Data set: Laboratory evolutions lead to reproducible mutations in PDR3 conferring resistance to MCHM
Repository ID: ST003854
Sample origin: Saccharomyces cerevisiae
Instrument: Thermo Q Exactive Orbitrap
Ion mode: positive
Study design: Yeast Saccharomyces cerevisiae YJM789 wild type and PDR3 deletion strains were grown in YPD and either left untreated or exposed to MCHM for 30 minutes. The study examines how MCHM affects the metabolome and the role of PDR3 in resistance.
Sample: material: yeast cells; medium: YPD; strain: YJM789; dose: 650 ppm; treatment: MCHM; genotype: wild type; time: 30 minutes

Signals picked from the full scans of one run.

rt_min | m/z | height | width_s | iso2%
1.71 | 348.114 | 6.0e5 | 2 | -
1.71 | 608.341 | 5.0e5 | 3 | -
1.71 | 175.046 | 4.7e5 | 3 | -
1.71 | 174.938 | 3.6e5 | 5 | -
1.71 | 370.096 | 3.6e5 | 2 | -
1.71 | 318.130 | 3.6e5 | 3 | -
1.71 | 226.045 | 1.8e5 | 4 | -
1.71 | 127.123 | 1.0e5 | 11 | -
1.71 | 279.101 | 9.1e4 | 4 | -
1.72 | 365.180 | 1.7e6 | 4 | -
1.72 | 276.171 | 1.3e6 | 3 | -
1.72 | 268.127 | 1.3e6 | 4 | -
1.72 | 242.926 | 1.2e6 | 4 | -
1.72 | 337.981 | 9.3e5 | 3 | -
1.72 | 405.969 | 8.4e5 | 3 | -
1.72 | 332.182 | 8.3e5 | 4 | -
1.72 | 237.135 | 7.7e5 | 4 | -
1.72 | 473.956 | 7.1e5 | 2 | -
1.72 | 290.109 | 6.6e5 | 4 | -
1.72 | 326.705 | 6.4e5 | 3 | -
1.72 | 263.098 | 5.8e5 | 3 | -
1.72 | 310.913 | 3.6e5 | 3 | -
1.72 | 541.944 | 3.5e5 | 2 | -
1.72 | 358.096 | 3.4e5 | 4 | -
1.72 | 378.901 | 3.2e5 | 3 | -
1.72 | 215.093 | 3.1e5 | 6 | -
1.72 | 243.942 | 2.9e5 | 4 | -
1.72 | 299.059 | 2.3e5 | 5 | -
1.72 | 289.154 | 2.2e5 | 7 | -
1.72 | 283.152 | 2.1e5 | 9 | -
1.72 | 176.066 | 2.0e5 | 4 | -
1.72 | 162.050 | 1.5e5 | 5 | -
1.72 | 355.246 | 1.5e5 | 21 | -
1.72 | 83.022 | 1.5e5 | 9 | -
1.74 | 430.914 | 1.9e6 | 3 | -
1.74 | 276.143 | 1.8e6 | 3 | -
1.74 | 164.921 | 1.5e6 | 6 | -
1.74 | 255.158 | 1.4e6 | 3 | -
1.74 | 371.240 | 1.3e6 | 3 | -
1.74 | 387.162 | 9.9e5 | 4 | -
1.74 | 498.902 | 9.9e5 | 3 | -
1.74 | 217.130 | 9.1e5 | 3 | -
1.74 | 242.161 | 8.4e5 | 4 | -
1.74 | 183.965 | 8.3e5 | 7 | -
1.74 | 217.105 | 7.8e5 | 12 | -
1.74 | 232.908 | 7.5e5 | 5 | -
1.74 | 291.093 | 7.0e5 | 4 | -
1.74 | 65.014 | 6.5e5 | 7 | -
1.74 | 566.889 | 5.8e5 | 3 | -
1.74 | 300.896 | 5.5e5 | 4 | -
1.74 | 195.113 | 4.9e5 | 3 | -
1.74 | 385.293 | 4.6e5 | 10 | -
1.74 | 261.131 | 4.5e5 | 8 | -
1.74 | 216.923 | 4.4e5 | 5 | -
1.74 | 106.040 | 4.1e5 | 7 | -
1.74 | 176.030 | 4.1e5 | 3 | -
1.74 | 273.167 | 3.8e5 | 14 | -
1.74 | 269.111 | 3.2e5 | 3 | -
1.74 | 80.949 | 2.9e5 | 5 | -
1.74 | 368.883 | 2.9e5 | 3 | -
1.74 | 359.080 | 2.8e5 | 2 | -
1.74 | 164.930 | 2.7e5 | 4 | -
1.74 | 199.990 | 2.3e5 | 8 | -
1.74 | 107.967 | 2.2e5 | 6 | -
1.74 | 342.270 | 2.1e5 | 11 | -
1.74 | 304.895 | 2.0e5 | 4 | -
1.74 | 446.888 | 2.0e5 | 3 | -
1.74 | 596.340 | 1.8e5 | 3 | -
1.74 | 159.968 | 1.7e5 | 3 | -
1.74 | 304.187 | 1.5e5 | 6 | -
1.74 | 205.947 | 1.5e5 | 4 | -
1.74 | 245.100 | 1.3e5 | 5 | -
1.74 | 187.072 | 1.3e5 | 3 | -
1.74 | 78.032 | 1.2e5 | 3 | -
1.74 | 328.139 | 1.0e5 | 6 | -
1.74 | 311.929 | 7.9e4 | 3 | -
1.75 | 247.140 | 4.2e5 | 5 | -
1.75 | 511.288 | 3.7e5 | 3 | -
1.75 | 173.079 | 3.6e5 | 9 | -
1.75 | 130.159 | 3.2e5 | 52 | -
1.75 | 312.153 | 2.7e5 | 4 | -
1.75 | 413.324 | 2.0e5 | 9 | -
1.75 | 209.946 | 1.8e5 | 4 | -
1.75 | 175.955 | 1.5e5 | 3 | -
1.75 | 429.319 | 1.4e5 | 10 | -
1.75 | 218.920 | 1.4e5 | 3 | -
1.75 | 295.152 | 1.4e5 | 6 | -
1.75 | 409.206 | 1.3e5 | 5 | -
1.76 | 290.171 | 1.3e6 | 5 | -
1.76 | 339.164 | 1.1e6 | 4 | -
1.76 | 142.939 | 1.0e6 | 8 | -
1.76 | 283.129 | 9.5e5 | 3 | -
1.76 | 341.182 | 8.5e5 | 3 | -
1.76 | 340.148 | 8.0e5 | 3 | -
1.76 | 249.082 | 4.7e5 | 3 | -
1.76 | 338.135 | 4.7e5 | 8 | -
1.76 | 387.224 | 3.9e5 | 4 | -
1.76 | 313.053 | 3.5e5 | 6 | -
1.76 | 142.948 | 2.8e5 | 6 | -
1.76 | 297.240 | 1.6e5 | 7 | -
1.76 | 553.334 | 1.3e5 | 3 | -
1.76 | 369.188 | 1.0e5 | 5 | -
1.78 | 309.130 | 8.6e5 | 3 | -
1.78 | 282.143 | 7.9e5 | 3 | -
1.78 | 203.114 | 7.7e5 | 4 | -
1.78 | 294.155 | 6.6e5 | 4 | -
1.78 | 217.056 | 6.4e5 | 3 | -
1.78 | 209.129 | 5.8e5 | 3 | -
1.78 | 277.077 | 4.8e5 | 2 | -
1.78 | 198.088 | 3.0e5 | 3 | -
1.78 | 415.219 | 2.1e5 | 6 | -
1.78 | 281.136 | 2.1e5 | 6 | -
1.78 | 225.124 | 1.7e5 | 3 | -
1.78 | 353.172 | 1.2e5 | 3 | -
1.79 | 214.006 | 1.9e6 | 3 | -
1.79 | 140.068 | 1.8e6 | 8 | -
1.79 | 137.069 | 1.3e6 | 3 | -
1.79 | 254.111 | 1.0e6 | 3 | -
1.79 | 217.119 | 8.7e5 | 3 | -
1.79 | 329.182 | 7.8e5 | 6 | -
1.79 | 281.111 | 7.6e5 | 3 | -
1.79 | 97.077 | 5.2e5 | 3 | -
1.79 | 369.298 | 4.2e5 | 9 | -
1.79 | 371.229 | 3.4e5 | 5 | -
1.79 | 302.171 | 2.7e5 | 4 | -
1.79 | 425.214 | 2.7e5 | 19 | -
1.79 | 437.193 | 2.6e5 | 8 | -
1.79 | 543.314 | 2.5e5 | 5 | -
1.79 | 523.324 | 2.0e5 | 12 | -
1.79 | 345.203 | 1.6e5 | 5 | -
1.80 | 472.277 | 1.7e6 | 3 | -
1.80 | 233.104 | 1.6e6 | 3 | -
1.80 | 383.041 | 1.6e6 | 3 | -
1.80 | 341.266 | 1.1e6 | 11 | -
1.80 | 582.325 | 1.0e6 | 4 | -
1.80 | 184.072 | 8.4e5 | 3 | -
1.80 | 494.259 | 6.3e5 | 2 | -
1.80 | 170.043 | 5.8e5 | 3 | -
1.80 | 143.082 | 5.5e5 | 3 | -
1.80 | 77.037 | 5.3e5 | 3 | -
1.80 | 311.974 | 5.3e5 | 3 | -
1.80 | 125.071 | 4.2e5 | 3 | -
1.80 | 207.999 | 3.4e5 | 3 | -
1.80 | 266.111 | 3.1e5 | 6 | -
1.80 | 57.058 | 2.5e5 | 3 | -
1.80 | 397.220 | 2.0e5 | 15 | -
1.80 | 579.386 | 1.6e5 | 6 | -
1.80 | 275.258 | 1.4e5 | 17 | -
1.80 | 64.022 | 1.4e5 | 8 | -
1.82 | 245.113 | 1.6e6 | 4 | -
1.82 | 298.138 | 1.6e6 | 3 | -
1.82 | 131.034 | 1.3e6 | 4 | -
1.82 | 134.081 | 9.5e5 | 3 | -
1.82 | 227.103 | 8.4e5 | 4 | -
1.82 | 275.135 | 6.4e5 | 2 | -
1.82 | 154.073 | 5.2e5 | 5 | -
1.82 | 89.072 | 5.0e5 | 3 | -
1.82 | 349.033 | 4.6e5 | 3 | -
1.82 | 172.061 | 4.4e5 | 4 | -
1.82 | 537.303 | 3.6e5 | 4 | -
1.82 | 131.047 | 3.0e5 | 3 | -
1.82 | 85.029 | 3.0e5 | 5 | -
1.82 | 243.006 | 2.5e5 | 5 | -
1.82 | 399.272 | 1.1e5 | 10 | -
1.83 | 191.041 | 1.7e6 | 4 | -
1.83 | 178.009 | 1.6e6 | 6 | -
1.83 | 243.134 | 1.6e6 | 3 | -
1.83 | 265.122 | 5.7e5 | 3 | -
1.83 | 311.124 | 5.4e5 | 3 | -
1.83 | 351.164 | 3.6e5 | 7 | -
1.83 | 238.038 | 3.5e5 | 4 | -
1.83 | 497.272 | 2.5e5 | 8 | -
1.83 | 127.073 | 2.0e5 | 6 | -
1.83 | 55.019 | 1.6e5 | 6 | -
1.83 | 372.347 | 1.4e5 | 10 | -
1.84 | 636.333 | 1.5e6 | 3 | -
1.84 | 312.117 | 1.3e6 | 4 | -
1.84 | 157.061 | 1.2e6 | 5 | -
1.84 | 587.286 | 1.0e6 | 4 | -
1.84 | 609.268 | 7.6e5 | 4 | -
1.84 | 401.204 | 7.3e5 | 4 | -
1.84 | 135.042 | 7.2e5 | 5 | -
1.84 | 282.120 | 6.7e5 | 3 | -
1.84 | 110.522 | 5.9e5 | 7 | -
1.84 | 271.129 | 5.2e5 | 3 | -
1.84 | 412.219 | 4.6e5 | 4 | -
1.84 | 557.293 | 4.2e5 | 3 | -
1.84 | 335.017 | 2.2e5 | 3 | -
1.84 | 83.052 | 1.6e5 | 33 | -
1.84 | 59.061 | 1.5e5 | 46 | -
1.84 | 389.203 | 1.5e5 | 6 | -
1.86 | 301.130 | 1.7e6 | 3 | -
1.86 | 529.299 | 1.7e6 | 3 | -
1.86 | 634.318 | 1.6e6 | 3 | -
1.86 | 263.106 | 9.9e5 | 2 | -
1.86 | 624.335 | 9.7e5 | 3 | -
1.86 | 175.072 | 9.6e5 | 5 | -
1.86 | 458.261 | 9.0e5 | 3 | -
1.86 | 348.177 | 8.0e5 | 10 | -
1.86 | 231.098 | 6.0e5 | 4 | -
1.86 | 551.281 | 5.3e5 | 3 | -
1.86 | 274.140 | 5.0e5 | 10 | -
1.86 | 373.208 | 4.9e5 | 4 | -
1.86 | 179.049 | 4.8e5 | 2 | -
1.86 | 258.182 | 3.7e5 | 6 | -
1.86 | 385.220 | 3.2e5 | 4 | -
1.86 | 380.337 | 3.2e5 | 49 | -
1.86 | 334.197 | 3.2e5 | 7 | -
1.86 | 579.275 | 2.8e5 | 3 | -
1.86 | 125.083 | 2.7e5 | 14 | -
1.86 | 111.056 | 2.4e5 | 8 | -
1.86 | 228.991 | 2.3e5 | 5 | -
1.86 | 325.149 | 2.1e5 | 10 | -
1.86 | 185.984 | 1.8e5 | 11 | -
1.86 | 417.234 | 1.4e5 | 4 | -
1.86 | 268.104 | 1.3e5 | 5 | -
1.86 | 243.102 | 1.2e5 | 7 | -
1.87 | 269.113 | 1.4e6 | 3 | -
1.87 | 297.108 | 9.5e5 | 3 | -
1.87 | 229.143 | 8.4e5 | 3 | -
1.87 | 130.087 | 7.2e5 | 6 | -
1.87 | 428.250 | 5.5e5 | 3 | -
1.87 | 357.213 | 4.7e5 | 5 | -
1.87 | 280.139 | 3.6e5 | 4 | -
1.87 | 345.224 | 3.3e5 | 3 | -
1.87 | 450.233 | 3.3e5 | 3 | -
1.87 | 127.123 | 1.5e5 | 8 | -
1.87 | 398.203 | 1.4e5 | 3 | -
1.88 | 201.087 | 1.0e6 | 3 | -
1.88 | 337.185 | 8.7e5 | 4 | -
1.88 | 302.135 | 7.4e5 | 5 | -
1.88 | 494.222 | 6.9e5 | 3 | -
1.88 | 110.522 | 6.6e5 | 9 | -
1.88 | 320.182 | 6.6e5 | 8 | -
1.88 | 375.188 | 5.9e5 | 6 | -
1.88 | 508.252 | 5.5e5 | 3 | -
1.88 | 362.192 | 4.6e5 | 6 | -
1.88 | 566.294 | 3.8e5 | 4 | -
1.88 | 319.285 | 2.3e5 | 58 | -
1.88 | 274.151 | 2.2e5 | 6 | -
1.88 | 274.274 | 2.0e5 | 33 | -
1.90 | 300.144 | 2.0e6 | 3 | -
1.90 | 600.336 | 1.5e6 | 4 | -
1.90 | 555.314 | 1.2e6 | 4 | -
1.90 | 471.257 | 9.4e5 | 7 | -
1.90 | 432.209 | 9.1e5 | 9 | -
1.90 | 493.238 | 8.4e5 | 6 | -
1.90 | 296.124 | 6.9e5 | 3 | -
1.90 | 353.122 | 6.3e5 | 3 | -
1.90 | 390.187 | 5.2e5 | 2 | -
1.90 | 274.104 | 5.2e5 | 4 | -
1.90 | 577.296 | 3.0e5 | 3 | -
1.90 | 364.342 | 2.9e5 | 39 | -
1.90 | 126.067 | 2.1e5 | 5 | -
1.91 | 112.051 | 2.0e6 | 3 | -
1.91 | 317.182 | 1.1e6 | 6 | -
1.91 | 266.075 | 1.0e6 | 4 | -
1.91 | 446.225 | 6.0e5 | 3 | -
1.91 | 202.130 | 5.2e5 | 3 | -
1.91 | 255.109 | 5.0e5 | 3 | -
1.91 | 260.136 | 3.7e5 | 3 | -
1.91 | 395.156 | 3.0e5 | 5 | -
1.91 | 286.140 | 1.8e5 | 3 | -
1.91 | 381.188 | 1.0e5 | 6 | -
1.92 | 188.035 | 1.8e6 | 3 | -
1.92 | 149.027 | 1.5e6 | 3 | -
1.92 | 150.014 | 9.6e5 | 3 | -
1.92 | 183.113 | 8.4e5 | 3 | -
1.92 | 107.047 | 7.3e5 | 3 | -
1.92 | 333.177 | 6.0e5 | 6 | -
1.92 | 549.265 | 5.0e5 | 2 | -
1.92 | 376.172 | 3.8e5 | 8 | -
1.92 | 418.193 | 3.1e5 | 3 | -
1.92 | 64.018 | 1.8e5 | 10 | -
1.92 | 386.203 | 1.8e5 | 6 | -
1.92 | 408.368 | 1.5e5 | 37 | -
1.92 | 333.335 | 1.3e5 | 6 | -
1.92 | 138.995 | 1.1e5 | 5 | -
1.94 | 262.140 | 1.8e6 | 4 | -
1.94 | 608.302 | 1.3e6 | 3 | -
1.94 | 229.119 | 1.2e6 | 4 | -
1.94 | 499.288 | 1.1e6 | 3 | -
1.94 | 172.072 | 9.4e5 | 3 | -
1.94 | 75.056 | 8.9e5 | 3 | -
1.94 | 521.270 | 8.7e5 | 3 | -
1.94 | 373.172 | 8.5e5 | 4 | -
1.94 | 469.241 | 7.4e5 | 3 | -
1.94 | 685.354 | 6.1e5 | 3 | -
1.94 | 458.225 | 4.1e5 | 4 | -
1.94 | 491.222 | 4.0e5 | 3 | -
1.94 | 323.133 | 3.1e5 | 5 | -
1.94 | 148.097 | 3.0e5 | 3 | -
1.94 | 448.166 | 2.5e5 | 5 | -
1.94 | 705.354 | 2.4e5 | 5 | -
1.94 | 129.103 | 2.2e5 | 6 | -
1.94 | 433.193 | 2.1e5 | 4 | -
1.94 | 175.119 | 1.6e5 | 5 | -
1.94 | 180.990 | 1.6e5 | 6 | -
1.95 | 278.658 | 1.7e6 | 3 | -
1.95 | 322.143 | 1.5e6 | 3 | -
1.95 | 381.175 | 1.5e6 | 3 | -
1.95 | 327.167 | 1.5e6 | 3 | -
1.95 | 320.146 | 1.3e6 | 4 | -
1.95 | 357.177 | 1.2e6 | 3 | -
1.95 | 334.161 | 7.8e5 | 12 | -
1.95 | 289.151 | 7.2e5 | 5 | -
1.95 | 394.170 | 5.7e5 | 4 | -
1.95 | 177.025 | 4.6e5 | 5 | -
1.95 | 337.679 | 4.2e5 | 3 | -
1.95 | 368.145 | 2.9e5 | 4 | -
1.95 | 228.007 | 2.9e5 | 3 | -
1.95 | 419.214 | 2.4e5 | 5 | -
1.95 | 311.133 | 1.8e5 | 3 | -
1.95 | 283.152 | 1.3e5 | 6 | -
1.95 | 71.061 | 1.1e5 | 39 | -
1.96 | 205.119 | 2.0e6 | 3 | -
1.96 | 134.058 | 1.6e6 | 4 | -
1.96 | 251.114 | 1.3e6 | 3 | -
1.96 | 464.216 | 1.1e6 | 4 | -
1.96 | 367.159 | 9.4e5 | 4 | -
1.96 | 260.124 | 9.3e5 | 4 | -
1.96 | 284.086 | 5.5e5 | 3 | -
1.96 | 499.117 | 4.8e5 | 3 | -
1.96 | 460.240 | 3.8e5 | 6 | -
1.96 | 70.030 | 3.2e5 | 6 | -
1.96 | 377.203 | 3.1e5 | 4 | -
1.96 | 144.102 | 1.4e5 | 34 | -
1.96 | 126.055 | 8.5e4 | 10 | -
1.98 | 365.106 | 1.9e6 | 3 | -
1.98 | 215.127 | 1.6e6 | 3 | -
1.98 | 240.052 | 1.3e6 | 3 | -
1.98 | 155.082 | 1.0e6 | 3 | -
1.98 | 360.150 | 7.3e5 | 3 | -
1.98 | 528.279 | 7.0e5 | 3 | -
1.98 | 391.183 | 6.0e5 | 3 | -
1.98 | 150.076 | 5.9e5 | 4 | -
1.98 | 452.212 | 4.3e5 | 6 | -
1.98 | 405.198 | 4.1e5 | 5 | -
1.98 | 550.260 | 3.7e5 | 2 | -
1.98 | 551.244 | 3.5e5 | 3 | -
1.98 | 415.162 | 3.3e5 | 4 | -
1.98 | 331.209 | 3.0e5 | 6 | -
1.98 | 374.204 | 2.9e5 | 8 | -
1.98 | 383.204 | 1.8e5 | 3 | -
1.98 | 351.177 | 1.8e5 | 18 | -
1.98 | 127.087 | 1.7e5 | 6 | -
1.99 | 499.251 | 1.9e6 | 4 | -
1.99 | 471.233 | 1.5e6 | 3 | -
1.99 | 531.278 | 1.4e6 | 3 | -
1.99 | 527.283 | 1.4e6 | 3 | -
1.99 | 303.167 | 1.3e6 | 12 | -
1.99 | 304.162 | 1.2e6 | 3 | -
1.99 | 683.373 | 7.0e5 | 4 | -
1.99 | 219.539 | 6.8e5 | 4 | -
1.99 | 242.150 | 5.7e5 | 4 | -
1.99 | 547.199 | 5.4e5 | 3 | -
1.99 | 444.245 | 5.2e5 | 6 | -
1.99 | 199.083 | 5.0e5 | 4 | -
1.99 | 342.190 | 4.9e5 | 3 | -
1.99 | 521.234 | 4.4e5 | 6 | -
1.99 | 447.209 | 2.9e5 | 4 | -
1.99 | 264.145 | 2.1e5 | 3 | -
1.99 | 388.219 | 1.9e5 | 3 | -
1.99 | 300.202 | 1.7e5 | 27 | -
2.00 | 238.045 | 1.3e6 | 3 | -
2.00 | 465.207 | 1.1e6 | 3 | -
2.00 | 296.066 | 1.1e6 | 5 | -
2.00 | 83.059 | 9.5e5 | 16 | -
2.00 | 170.045 | 8.4e5 | 3 | -
2.00 | 198.053 | 8.3e5 | 4 | -
2.00 | 227.064 | 6.4e5 | 3 | -
2.00 | 574.130 | 6.3e5 | 4 | -
2.00 | 616.294 | 5.7e5 | 3 | -
2.00 | 259.108 | 5.6e5 | 5 | -
2.00 | 270.106 | 5.5e5 | 3 | -
2.00 | 206.080 | 5.1e5 | 3 | -
2.00 | 125.000 | 4.8e5 | 6 | -
2.00 | 184.074 | 3.8e5 | 5 | -
2.00 | 196.085 | 3.7e5 | 3 | -
2.00 | 83.072 | 3.0e5 | 16 | -
2.00 | 362.156 | 2.8e5 | 9 | -
2.00 | 417.180 | 2.4e5 | 5 | -
2.00 | 457.241 | 2.2e5 | 7 | -
2.00 | 64.527 | 2.0e5 | 4 | -
2.00 | 361.208 | 2.0e5 | 5 | -
2.00 | 495.256 | 1.7e5 | 6 | -
2.00 | 251.185 | 1.4e5 | 37 | -
2.00 | 103.070 | 1.2e5 | 28 | -
2.00 | 156.077 | 9.8e4 | 8 | -
2.02 | 267.109 | 1.9e6 | 5 | -
2.02 | 371.709 | 1.8e6 | 3 | -
2.02 | 445.241 | 1.4e6 | 3 | -
2.02 | 347.193 | 1.3e6 | 3 | -
2.02 | 515.214 | 1.3e6 | 3 | -
2.02 | 742.410 | 1.3e6 | 3 | -
2.02 | 514.263 | 1.1e6 | 4 | -
2.02 | 83.064 | 1.1e6 | 5 | -
2.02 | 735.331 | 8.6e5 | 6 | -
2.02 | 104.107 | 7.4e5 | 10 | -
2.02 | 501.268 | 7.4e5 | 3 | -
